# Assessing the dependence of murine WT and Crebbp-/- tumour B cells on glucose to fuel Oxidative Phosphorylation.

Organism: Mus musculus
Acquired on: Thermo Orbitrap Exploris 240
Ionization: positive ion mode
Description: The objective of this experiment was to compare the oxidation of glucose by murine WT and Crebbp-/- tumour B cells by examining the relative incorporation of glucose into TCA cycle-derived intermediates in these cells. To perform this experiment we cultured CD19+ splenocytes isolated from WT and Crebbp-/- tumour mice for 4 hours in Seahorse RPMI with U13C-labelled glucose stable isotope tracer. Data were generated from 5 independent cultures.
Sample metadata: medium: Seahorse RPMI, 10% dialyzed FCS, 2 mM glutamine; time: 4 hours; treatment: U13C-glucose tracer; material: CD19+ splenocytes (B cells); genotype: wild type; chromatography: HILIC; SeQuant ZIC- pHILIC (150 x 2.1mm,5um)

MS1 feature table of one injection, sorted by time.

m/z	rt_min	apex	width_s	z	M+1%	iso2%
103.087	3.74	9.2e5	4	-	-	-
101.071	3.74	2.1e5	4	-	-	-
124.087	3.74	1.7e5	5	-	-	-
530.143	3.74	7.2e4	10	-	-	-
267.232	3.76	4.2e4	183	-	-	-
215.094	3.77	1.3e5	40	-	-	-
298.115	3.81	4.6e4	12	-	-	-
212.100	3.82	4.0e5	11	-	-	-
212.103	3.82	1.9e5	8	-	-	-
194.085	3.92	7.0e5	7	-	-	-
137.046	3.93	8.4e5	6	-	-	-
212.052	3.93	4.3e4	22	-	-	-
159.028	3.95	9.5e4	8	-	-	-
100.078	3.95	4.4e4	9	-	-	-
472.176	3.96	2.0e5	17	-	-	-
138.049	3.98	6.2e4	13	-	-	-
261.088	3.99	5.7e5	16	1	10	4
342.169	3.99	3.9e5	16	1	13	-
409.212	3.99	1.4e5	15	-	-	-
277.062	3.99	7.7e4	17	-	-	-
458.670	3.99	5.2e4	21	-	-	-
183.138	3.99	4.3e4	121	-	-	-
171.102	3.99	4.0e4	54	-	-	-
213.101	4.01	8.7e4	33	-	-	-
477.205	4.01	8.7e4	12	-	-	-
683.264	4.01	6.5e4	16	-	-	-
212.139	4.01	4.0e4	11	-	-	-
417.198	4.02	1.1e5	20	-	-	-
98.071	4.04	8.4e5	4	-	-	-
103.087	4.04	6.6e5	4	-	-	-
101.071	4.04	1.5e5	5	-	-	-
87.055	4.04	6.6e4	7	-	-	-
194.085	4.10	7.5e5	17	-	-	-
215.094	4.10	1.3e5	16	-	-	-
88.076	4.12	2.9e5	49	-	-	-
112.051	4.13	9.9e4	11	-	-	-
103.087	4.15	7.4e5	3	-	-	-
98.071	4.15	6.4e5	4	-	-	-
124.087	4.15	3.0e5	4	-	-	-
101.071	4.15	1.9e5	8	-	-	-
